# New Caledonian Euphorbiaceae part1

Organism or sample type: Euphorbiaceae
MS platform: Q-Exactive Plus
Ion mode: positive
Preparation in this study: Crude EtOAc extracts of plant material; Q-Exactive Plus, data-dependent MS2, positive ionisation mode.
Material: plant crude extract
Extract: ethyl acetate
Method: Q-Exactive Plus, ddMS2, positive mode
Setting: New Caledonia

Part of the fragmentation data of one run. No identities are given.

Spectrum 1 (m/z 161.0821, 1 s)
161.0821: 999, 120.0558: 821, 93.0452: 716, 68.0501: 322, 121.0639: 270, 95.0608: 225, 96.0448: 221, 134.0714: 209, 119.0606: 186, 79.0296: 138, 54.0346: 136, 92.0499: 104, 111.0555: 102, 69.0453: 81, 107.0606: 81, 67.0296: 80, 63.9714: 68, 108.0562: 68, 94.0529: 50, 94.0402: 43, 63.9677: 42, 66.0344: 41, 136.0504: 34, 80.0498: 33, 52.0188: 19, 105.0451: 19, 144.0558: 18, 78.0343: 17

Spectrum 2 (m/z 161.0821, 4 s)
161.0821: 999, 120.0558: 840, 93.0451: 633, 68.0501: 366, 121.0640: 249, 96.0448: 230, 119.0605: 200, 134.0712: 186, 95.0608: 175, 79.0296: 139, 54.0346: 125, 69.0454: 100, 111.0556: 90, 92.0498: 90, 67.0297: 76, 108.0559: 66, 107.0607: 57, 66.0344: 43, 105.0450: 39, 80.0499: 38, 144.0554: 33, 57.0454: 32, 94.0404: 32, 94.0530: 30, 94.0478: 21, 136.0503: 19, 121.0396: 18, 110.0602: 17

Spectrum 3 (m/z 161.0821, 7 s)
161.0821: 999, 120.0558: 810, 93.0451: 677, 68.0501: 407, 121.0640: 279, 96.0448: 224, 134.0713: 185, 95.0607: 184, 119.0606: 183, 54.0346: 136, 79.0296: 135, 92.0498: 105, 111.0556: 84, 107.0606: 80, 69.0452: 76, 108.0558: 68, 67.0297: 66, 136.0505: 59, 94.0402: 46, 66.0344: 43, 105.0453: 33, 94.0530: 18, 80.0499: 18, 78.0344: 18, 57.0453: 17, 144.0551: 15, 56.0502: 14, 52.0188: 12

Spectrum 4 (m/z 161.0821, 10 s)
161.0821: 999, 120.0558: 774, 93.0451: 644, 68.0501: 341, 96.0448: 241, 121.0640: 230, 119.0606: 209, 95.0607: 202, 134.0713: 195, 79.0296: 166, 54.0345: 98, 92.0499: 96, 69.0453: 85, 111.0556: 84, 108.0561: 83, 67.0296: 71, 66.0343: 56, 107.0606: 54, 136.0504: 48, 94.0529: 36, 94.0404: 34, 80.0500: 19, 105.0451: 19, 52.0189: 19, 110.0602: 18, 78.0344: 17, 57.0454: 14, 132.0556: 13

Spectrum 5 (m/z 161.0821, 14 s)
161.0821: 999, 120.0558: 784, 93.0452: 665, 68.0501: 342, 121.0638: 284, 96.0448: 253, 134.0714: 226, 119.0605: 190, 95.0608: 178, 54.0346: 141, 79.0296: 125, 92.0500: 94, 69.0453: 92, 111.0555: 87, 67.0297: 70, 108.0559: 59, 107.0609: 56, 66.0343: 46, 136.0506: 44, 94.0404: 41, 105.0450: 39, 94.0530: 39, 144.0555: 34, 78.0342: 32, 64.0401: 31, 80.0499: 31, 146.0589: 29, 64.0371: 29

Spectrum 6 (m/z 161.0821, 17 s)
161.0821: 999, 120.0558: 821, 93.0451: 654, 68.0501: 374, 121.0639: 277, 96.0447: 226, 95.0608: 211, 134.0714: 193, 119.0606: 190, 54.0346: 123, 79.0297: 120, 111.0556: 97, 92.0500: 87, 69.0454: 85, 108.0557: 71, 67.0296: 66, 107.0606: 59, 94.0530: 49, 66.0344: 42, 105.0447: 39, 80.0500: 33, 94.0403: 32, 57.0453: 31, 136.0504: 31, 78.0347: 22, 110.0602: 16, 146.0585: 15, 81.0449: 14

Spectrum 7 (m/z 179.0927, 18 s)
137.0822: 999, 95.0607: 340, 179.0932: 67, 155.9787: 53, 76.0168: 50

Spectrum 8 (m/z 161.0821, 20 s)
161.0821: 999, 120.0557: 743, 93.0451: 596, 68.0501: 335, 121.0637: 293, 96.0448: 222, 119.0605: 201, 95.0607: 198, 134.0711: 163, 79.0296: 127, 54.0346: 114, 92.0499: 86, 111.0555: 81, 67.0297: 78, 69.0452: 73, 108.0558: 72, 107.0606: 54, 66.0343: 47, 105.0449: 42, 94.0529: 41, 80.0499: 35, 136.0504: 33, 94.0407: 33, 81.0450: 17, 78.0345: 16, 110.0604: 14, 146.0585: 14, 57.0453: 13

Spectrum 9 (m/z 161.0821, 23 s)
161.0821: 999, 120.0558: 827, 93.0451: 639, 68.0501: 357, 121.0639: 273, 96.0447: 234, 134.0712: 197, 119.0604: 194, 95.0608: 189, 79.0296: 127, 54.0345: 127, 111.0556: 89, 69.0452: 84, 92.0499: 83, 107.0606: 62, 67.0295: 61, 108.0559: 54, 66.0344: 54, 136.0502: 43, 94.0529: 40, 78.0344: 34, 94.0404: 33, 144.0558: 29, 105.0447: 26, 80.0499: 17, 57.0454: 15, 110.0602: 15, 52.0189: 14

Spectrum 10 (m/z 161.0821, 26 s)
161.0821: 999, 120.0558: 802, 93.0452: 695, 68.0501: 345, 121.0639: 277, 96.0448: 237, 119.0605: 193, 134.0713: 191, 95.0607: 180, 79.0295: 122, 54.0346: 118, 92.0498: 84, 69.0452: 82, 111.0554: 71, 67.0296: 67, 108.0560: 59, 107.0606: 49, 94.0528: 43, 136.0507: 43, 105.0450: 38, 146.0589: 37, 80.0500: 36, 94.0403: 36, 66.0344: 33, 144.0559: 18, 78.0342: 16, 57.0454: 15, 52.0189: 15

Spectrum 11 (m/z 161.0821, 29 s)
161.0821: 999, 120.0557: 819, 93.0451: 615, 68.0501: 365, 121.0638: 263, 119.0606: 219, 96.0448: 219, 95.0607: 218, 134.0713: 208, 54.0345: 152, 79.0296: 119, 92.0500: 88, 111.0552: 80, 69.0454: 79, 108.0562: 73, 67.0297: 64, 107.0604: 58, 105.0450: 40, 94.0403: 38, 80.0500: 37, 146.0583: 34, 66.0344: 32, 78.0343: 30, 136.0506: 30, 94.0530: 19, 110.0601: 18, 81.0452: 14, 144.0558: 14

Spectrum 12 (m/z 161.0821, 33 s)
161.0821: 999, 120.0557: 809, 93.0451: 626, 68.0501: 410, 121.0641: 277, 96.0448: 237, 134.0715: 214, 119.0607: 200, 95.0608: 191, 79.0295: 153, 54.0345: 145, 69.0454: 90, 92.0499: 90, 67.0296: 85, 111.0557: 85, 108.0558: 69, 66.0345: 54, 107.0605: 53, 144.0556: 51, 105.0453: 25, 136.0503: 24, 94.0399: 23, 80.0499: 23, 94.0533: 22, 110.0604: 17, 80.0372: 16, 56.0501: 16, 57.0452: 16

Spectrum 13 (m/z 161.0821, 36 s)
161.0821: 999, 120.0558: 723, 93.0451: 609, 68.0501: 303, 121.0639: 231, 119.0605: 222, 96.0448: 201, 134.0713: 186, 95.0607: 173, 54.0346: 127, 79.0295: 114, 92.0498: 87, 111.0557: 83, 69.0453: 78, 67.0296: 59, 107.0608: 53, 108.0557: 51, 66.0343: 45, 94.0528: 44, 94.0404: 36, 136.0508: 20, 144.0557: 18, 105.0446: 16, 78.0343: 13, 146.0592: 13, 80.0500: 11, 52.0188: 10, 94.0476: 10

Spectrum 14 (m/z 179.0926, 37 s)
137.0818: 999, 95.0607: 294, 168.1495: 70, 88.9365: 54

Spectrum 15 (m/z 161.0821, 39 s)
161.0820: 999, 120.0557: 826, 93.0451: 583, 68.0501: 362, 121.0639: 270, 96.0447: 238, 119.0605: 214, 134.0713: 201, 95.0608: 184, 54.0345: 133, 79.0297: 124, 111.0554: 107, 92.0497: 80, 69.0453: 68, 108.0555: 61, 67.0296: 56, 107.0604: 55, 80.0499: 49, 66.0343: 48, 105.0449: 43, 136.0505: 41, 94.0401: 38, 94.0529: 37, 110.0601: 36, 52.0187: 19, 78.0342: 19, 137.0586: 15, 57.0454: 15

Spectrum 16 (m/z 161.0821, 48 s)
161.0822: 999, 120.0558: 861, 93.0452: 659, 68.0501: 383, 121.0640: 266, 96.0448: 262, 95.0608: 248, 119.0606: 204, 134.0712: 198, 54.0346: 126, 79.0296: 122, 69.0453: 101, 92.0500: 87, 111.0555: 82, 108.0562: 75, 67.0297: 65, 94.0403: 50, 107.0607: 49, 81.0451: 46, 136.0504: 43, 66.0345: 40, 105.0451: 40, 94.0531: 20, 144.0561: 20, 80.0499: 19, 78.0342: 19, 110.0601: 19, 57.0453: 18

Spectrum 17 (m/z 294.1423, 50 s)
205.0948: 999, 294.1424: 324, 181.0947: 140, 136.0734: 80, 80.0476: 69, 206.0983: 60, 177.0998: 38, 63.9117: 38, 149.0684: 37, 235.1286: 32, 124.0608: 30, 136.0367: 30, 123.0532: 28, 166.0711: 22, 92.0473: 21, 134.0577: 21, 135.0651: 16, 263.1243: 16, 177.0636: 15, 279.1189: 15, 81.0188: 15, 150.0760: 15, 182.0657: 14, 63.9154: 10

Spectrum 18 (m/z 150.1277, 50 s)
150.1277: 999, 61.0113: 334, 67.9355: 201, 126.9720: 185, 140.9512: 175, 108.0167: 168, 120.9407: 148, 72.9376: 87, 135.9276: 80, 102.9302: 62, 68.9434: 54, 134.9198: 46, 116.9094: 39, 85.9459: 35, 109.0150: 35, 99.0115: 34, 90.9482: 32, 144.9824: 32, 138.9511: 31, 51.9408: 26, 132.1018: 25, 105.9175: 25, 128.9515: 24, 146.9743: 23, 128.9637: 23, 138.0181: 21, 117.9171: 19, 131.9510: 18

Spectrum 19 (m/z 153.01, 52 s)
123.0084: 999, 109.0110: 660, 79.0217: 440, 101.0137: 415, 148.9770: 165, 141.0160: 160, 61.0113: 138, 130.9664: 136, 114.0031: 111, 71.9298: 103, 118.0163: 99, 63.0071: 96, 72.9377: 91, 111.9685: 77, 110.0190: 64, 132.0136: 57, 122.9422: 57, 150.9509: 56, 124.0062: 55, 139.0004: 55, 63.9983: 42, 70.9423: 41, 90.9481: 38, 100.0055: 31, 137.9275: 30, 131.0151: 28, 110.0085: 27, 68.9434: 26

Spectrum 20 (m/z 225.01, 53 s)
62.0191: 999, 165.0066: 840, 61.0113: 353, 137.0117: 240, 71.9298: 169, 90.9480: 129, 183.0170: 123, 146.9958: 114, 55.9351: 111, 72.9376: 95, 155.0222: 93, 118.9250: 88, 166.0076: 85, 64.0149: 81, 150.9509: 81, 134.9560: 74, 179.9547: 61, 105.9174: 60, 155.9747: 54, 63.0225: 49, 136.9355: 47, 178.9451: 47, 151.9595: 46, 89.9402: 44, 87.9069: 39, 196.9562: 37, 134.9198: 33, 119.0011: 33

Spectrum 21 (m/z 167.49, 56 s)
134.9197: 999, 79.0217: 592, 157.0109: 567, 78.0139: 370, 152.9302: 317, 61.0113: 292, 116.9093: 183, 62.9906: 169, 150.9508: 156, 90.9481: 150, 134.9560: 139, 71.9299: 115, 72.9376: 95, 141.0159: 93, 114.9863: 89, 139.0000: 82, 143.9671: 66, 89.9401: 66, 102.9480: 58, 62.0191: 57, 123.9916: 56, 152.9664: 49, 108.0167: 48, 88.9532: 45, 149.0231: 44, 115.9839: 41, 144.9878: 36, 137.9432: 35

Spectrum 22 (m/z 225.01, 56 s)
165.0066: 999, 62.0191: 894, 137.0116: 279, 61.0113: 276, 146.9958: 160, 155.0221: 145, 71.9299: 143, 183.0172: 133, 166.0078: 122, 90.9481: 117, 55.9351: 84, 118.9250: 81, 150.9510: 78, 72.9377: 76, 134.9560: 62, 64.0149: 61, 151.9590: 53, 105.9175: 46, 178.9449: 45, 63.0224: 45, 119.0015: 42, 196.9566: 40, 125.0712: 40, 155.9745: 39, 136.9357: 36, 177.9567: 35, 179.9537: 35, 164.1181: 31

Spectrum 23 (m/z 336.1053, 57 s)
336.1052: 999, 174.0524: 119, 62.0191: 112, 208.8841: 103, 61.0113: 62, 150.9512: 61, 276.8734: 46, 168.9621: 33, 284.3206: 29, 242.9778: 28, 248.8792: 27, 225.8857: 26

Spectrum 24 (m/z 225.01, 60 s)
165.0065: 999, 62.0191: 847, 137.0117: 291, 61.0113: 236, 146.9957: 169, 183.0172: 149, 71.9298: 133, 155.0221: 131, 166.0080: 111, 90.9481: 95, 55.9351: 87, 118.9249: 77, 64.0147: 68, 72.9376: 64, 134.9558: 54, 150.9508: 53, 155.9743: 47, 136.9349: 45, 105.9175: 45, 151.9587: 45, 178.9448: 44, 119.0013: 43, 63.0224: 42, 125.0713: 41, 126.1029: 40, 89.9403: 38, 177.9568: 34, 138.0128: 32

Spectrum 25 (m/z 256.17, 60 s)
134.9561: 999, 150.1025: 843, 150.9510: 723, 178.9458: 515, 152.9665: 374, 196.9564: 334, 168.9616: 141, 133.9591: 59, 61.0113: 49, 90.9481: 46, 151.1059: 40, 89.9402: 40, 210.1234: 34, 184.1082: 28, 225.1463: 26, 72.9377: 20, 79.0217: 16, 118.9252: 16, 118.9424: 15

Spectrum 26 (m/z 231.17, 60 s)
114.0915: 999, 85.9801: 246, 131.1179: 213, 213.1595: 120, 214.1445: 61, 55.0549: 50, 115.0949: 47, 101.0600: 39, 83.0497: 25, 96.0811: 19, 61.0111: 17, 148.9703: 16, 170.9556: 15, 214.1635: 14, 73.0654: 14, 72.0814: 13

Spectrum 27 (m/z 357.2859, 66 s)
227.1752: 999, 114.0915: 956, 244.2018: 537, 357.2859: 493, 340.2587: 338, 131.1179: 330, 209.1647: 220, 96.0811: 156, 339.2752: 121, 322.2489: 105, 226.1913: 87, 228.1788: 64, 113.1075: 45, 245.2050: 37, 115.0947: 30, 341.2621: 28, 69.0704: 27, 210.1488: 23, 228.1587: 21

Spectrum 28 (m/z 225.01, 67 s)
165.0066: 999, 62.0191: 681, 137.0117: 291, 61.0113: 154, 183.0174: 137, 146.9959: 131, 155.0222: 131, 64.0147: 118, 166.0079: 102, 71.9299: 97, 90.9482: 95, 208.1445: 94, 55.9350: 71, 72.9378: 57, 150.9508: 56, 118.9251: 53, 155.9749: 49, 164.1178: 48, 63.0225: 44, 64.0183: 42, 178.9457: 40, 105.9172: 39, 177.9565: 38, 125.0712: 37, 126.1027: 36, 134.9563: 33, 136.9356: 32, 151.9589: 30

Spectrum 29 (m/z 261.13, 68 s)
261.1305: 999, 192.9623: 208, 154.9466: 118, 184.9388: 28, 156.9624: 24, 76.9625: 18, 150.9503: 18

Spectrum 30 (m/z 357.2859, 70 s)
227.1750: 999, 114.0916: 882, 357.2864: 555, 244.2017: 534, 131.1180: 330, 340.2589: 313, 209.1645: 265, 339.2740: 150, 322.2486: 92, 96.0808: 86, 61.0113: 72, 226.1923: 71, 60.9463: 42, 163.9719: 37

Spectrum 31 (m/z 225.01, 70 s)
165.0065: 999, 62.0191: 657, 137.0116: 316, 146.9958: 148, 155.0224: 132, 208.1445: 126, 183.0174: 121, 61.0113: 108, 166.0077: 94, 90.9479: 85, 55.9350: 83, 71.9299: 75, 118.9252: 66, 72.9378: 64, 125.0708: 55, 155.9751: 54, 64.0148: 46, 136.9351: 42, 150.9503: 42, 134.9561: 41, 178.9459: 38, 151.9584: 36, 164.1182: 34, 105.9172: 33, 89.9403: 31, 119.0011: 31, 195.1366: 21, 63.0224: 21

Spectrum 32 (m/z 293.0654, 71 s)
219.0649: 999, 187.0390: 831, 247.0598: 806, 221.0445: 750, 215.0338: 707, 159.0439: 697, 193.0493: 448, 263.0544: 442, 85.0288: 433, 275.0542: 418, 205.0497: 374, 191.0341: 275, 293.0663: 265, 195.0290: 248, 232.0364: 241, 191.0704: 237, 233.0445: 220, 204.0416: 207, 217.0499: 202, 216.0418: 192, 209.0446: 176, 203.0339: 172, 181.0496: 171, 229.0501: 157, 175.0393: 156, 179.0340: 151, 257.0442: 148, 243.0289: 143

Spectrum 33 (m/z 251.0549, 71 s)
205.0494: 999, 233.0441: 734, 177.0544: 335, 219.0286: 333, 191.0338: 288, 175.0389: 196, 147.0438: 126, 173.0227: 96, 233.1255: 86, 119.0492: 75, 190.0253: 71, 206.0533: 67, 234.0474: 58, 145.0280: 51, 149.0593: 47, 192.0392: 20, 162.0309: 19, 220.0319: 19, 163.0389: 18, 218.0211: 16, 251.0549: 15, 181.0486: 15, 223.0583: 14, 73.0471: 14, 176.0439: 14, 178.0564: 14, 179.0339: 13, 201.0181: 10

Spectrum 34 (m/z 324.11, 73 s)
246.9377: 999, 228.9276: 678, 245.9309: 647, 263.9414: 622, 230.9080: 218, 294.1779: 185, 170.9558: 147

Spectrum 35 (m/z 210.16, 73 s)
210.1600: 999, 126.1027: 127, 154.0974: 28, 166.1337: 22, 112.0759: 18, 127.1063: 13, 84.0561: 10, 192.1496: 7, 84.0813: 6

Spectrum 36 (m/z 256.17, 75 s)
134.9561: 999, 150.9510: 762, 178.9458: 515, 152.9666: 482, 196.9565: 346, 168.9616: 202, 238.1546: 176, 210.1237: 112, 61.0113: 89, 133.9590: 82, 225.1463: 78, 184.1084: 72, 90.9481: 60, 89.9404: 60, 224.1394: 55, 178.1338: 42, 177.9498: 30, 206.1288: 20, 72.9375: 16, 118.9424: 16, 195.9607: 16, 118.9252: 13, 239.1581: 13, 114.0917: 11, 79.0215: 10

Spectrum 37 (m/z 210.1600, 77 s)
210.1599: 999, 126.1026: 123, 154.0974: 27, 166.1337: 21, 112.0758: 16, 127.1063: 14, 84.0561: 11, 84.0812: 6, 192.1489: 5

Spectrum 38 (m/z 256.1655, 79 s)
256.1654: 999, 225.1470: 773, 210.1237: 451, 166.0974: 225, 184.1079: 217, 198.1233: 159, 134.9561: 150, 238.1547: 136, 150.1027: 121, 224.1391: 102, 57.0454: 87, 192.1131: 84, 207.1366: 82, 167.1053: 82, 226.1505: 72, 178.9459: 70, 164.0819: 69, 150.9511: 61, 165.0896: 58, 149.0947: 48, 164.1183: 46, 178.1341: 37, 179.1418: 37, 83.0732: 31, 124.0868: 31, 211.1274: 30, 152.9667: 27, 196.9559: 24

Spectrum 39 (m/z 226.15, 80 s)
100.1124: 999, 209.1648: 153, 83.0860: 50, 55.0549: 33, 142.0974: 21, 208.1444: 14, 166.0077: 14, 139.0864: 13, 117.1389: 13, 125.0709: 12, 167.0032: 11, 84.0812: 11

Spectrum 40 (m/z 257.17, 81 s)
210.1236: 999, 225.1469: 759, 184.1080: 664, 257.1685: 318, 211.1270: 200, 224.1392: 181, 226.1504: 178, 166.1338: 131, 185.1116: 92, 197.1158: 86, 134.9561: 83, 150.9509: 47, 154.0974: 46, 178.9460: 38, 165.1260: 35, 166.0974: 33, 164.1182: 32, 152.9666: 31, 124.0870: 29, 198.1224: 29, 150.1025: 26, 196.9569: 21, 167.1379: 20, 238.1547: 20, 110.0714: 18, 125.0954: 17, 192.1131: 16, 153.0901: 15

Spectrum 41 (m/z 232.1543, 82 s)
114.0915: 999, 214.1437: 265, 132.1019: 177, 63.9432: 61, 101.0600: 54, 215.1470: 44, 55.0549: 43, 69.0704: 42, 115.0948: 41, 96.0812: 41, 115.0754: 30, 83.0498: 18, 97.0653: 17, 63.9469: 10

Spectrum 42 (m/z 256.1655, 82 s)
256.1653: 999, 210.1236: 750, 225.1469: 636, 184.1079: 454, 224.1392: 132, 166.1337: 93, 134.9561: 80, 197.1156: 72, 226.1508: 47, 211.1274: 46, 166.0969: 42, 150.1027: 34, 154.0974: 34, 238.1545: 31, 150.9510: 28, 198.1235: 27, 185.1109: 25, 178.9460: 24, 192.1133: 23, 165.1266: 20, 164.1179: 19, 207.1366: 19, 57.0453: 18, 124.0872: 17, 83.0733: 17, 152.9666: 9, 153.0898: 8, 241.1415: 8

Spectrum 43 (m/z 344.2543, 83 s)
114.0915: 999, 227.1753: 357, 89.0601: 277, 131.1179: 207, 244.2024: 134, 326.2433: 126, 228.1589: 123, 327.2262: 122, 133.0860: 74, 96.0809: 59, 115.0948: 29, 214.1445: 23, 55.0549: 16, 195.1494: 16, 113.1075: 14, 226.1905: 14, 69.0705: 13, 115.0753: 12

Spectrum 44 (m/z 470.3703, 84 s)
114.0915: 999, 227.1753: 835, 357.2859: 544, 244.2019: 494, 470.3701: 481, 209.1648: 455, 340.2588: 409, 322.2490: 405, 453.3431: 272, 226.1913: 229, 452.3596: 221, 96.0811: 218, 131.1178: 181, 339.2751: 130, 228.1593: 121, 113.1075: 99, 358.2882: 78, 454.3453: 63, 228.1796: 62, 341.2620: 62, 435.3337: 54, 323.2536: 47, 210.1677: 24, 69.0706: 17, 262.1534: 14, 467.8487: 13, 210.1494: 13, 115.0950: 13

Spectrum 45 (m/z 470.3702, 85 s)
114.0915: 999, 227.1752: 772, 209.1647: 408, 244.2018: 393, 357.2859: 370, 340.2579: 338, 470.3700: 304, 322.2484: 287, 96.0811: 218, 131.1178: 193, 453.3450: 189, 226.1911: 157, 228.1791: 147, 358.2890: 125, 341.2643: 124, 452.3596: 114, 228.1589: 110, 454.3461: 106, 339.2755: 102, 245.2052: 94, 113.1076: 89, 323.2536: 88, 115.0947: 75, 210.1676: 71, 435.3330: 42, 64.9760: 42, 69.0705: 31, 210.1493: 13

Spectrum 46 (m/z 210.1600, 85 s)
210.1600: 999, 126.1027: 133, 166.1339: 60, 154.0977: 22, 127.1062: 13, 84.0811: 12, 194.1293: 11, 84.0561: 10, 192.1495: 8, 109.0762: 5

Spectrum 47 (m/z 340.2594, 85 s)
114.0915: 999, 209.1647: 768, 96.0811: 708, 227.1752: 518, 340.2557: 498, 69.0341: 310, 113.1075: 292, 322.2488: 236, 161.0231: 161, 179.0336: 157, 123.0443: 141, 69.0705: 129, 226.1907: 125, 97.0287: 96, 228.1587: 95, 99.0442: 74, 210.1679: 70, 228.1792: 34, 97.0649: 32, 207.0291: 32, 85.0288: 30, 201.0546: 26, 115.0950: 25, 127.0390: 24, 229.0480: 23, 151.0394: 22, 163.0392: 21, 213.0545: 21

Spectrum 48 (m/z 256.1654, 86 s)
256.1653: 999, 210.1235: 781, 225.1469: 640, 184.1079: 516, 224.1390: 151, 134.9561: 96, 166.1337: 77, 197.1156: 70, 211.1268: 61, 226.1508: 51, 154.0974: 37, 150.9510: 34, 178.9459: 33, 238.1551: 26, 185.1113: 25, 165.1260: 24, 152.9666: 24, 158.1050: 11, 196.9572: 10, 198.1225: 9

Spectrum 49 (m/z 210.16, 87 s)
210.1599: 999, 126.1026: 108, 110.0715: 71, 150.1023: 47, 154.0974: 19, 186.9276: 17, 64.9176: 15, 64.9139: 7, 166.1338: 7, 112.0758: 5

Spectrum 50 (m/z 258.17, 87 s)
211.1270: 999, 226.1503: 728, 185.1116: 584, 184.1080: 320, 258.1706: 303, 225.1440: 245, 210.1237: 233, 212.1292: 189, 227.1528: 169, 186.1135: 90, 198.1195: 79, 167.1379: 67, 63.8864: 56, 166.1330: 48, 155.1017: 30, 197.1156: 30, 154.0981: 27, 224.1389: 23, 197.9747: 20, 165.1225: 18, 234.9902: 17, 124.0875: 15, 134.9564: 14, 199.1220: 14, 150.9515: 14, 178.9464: 14, 135.9564: 12

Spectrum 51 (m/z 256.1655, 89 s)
256.1654: 999, 210.1236: 838, 184.1080: 635, 225.1470: 584, 224.1393: 162, 166.1336: 91, 197.1157: 79, 211.1266: 65, 134.9563: 61, 226.1509: 54, 185.1113: 51, 154.0973: 45, 150.9508: 31, 178.9459: 27, 238.1550: 10, 158.1052: 10, 165.1266: 10, 164.1180: 10, 153.0898: 9, 152.9668: 8
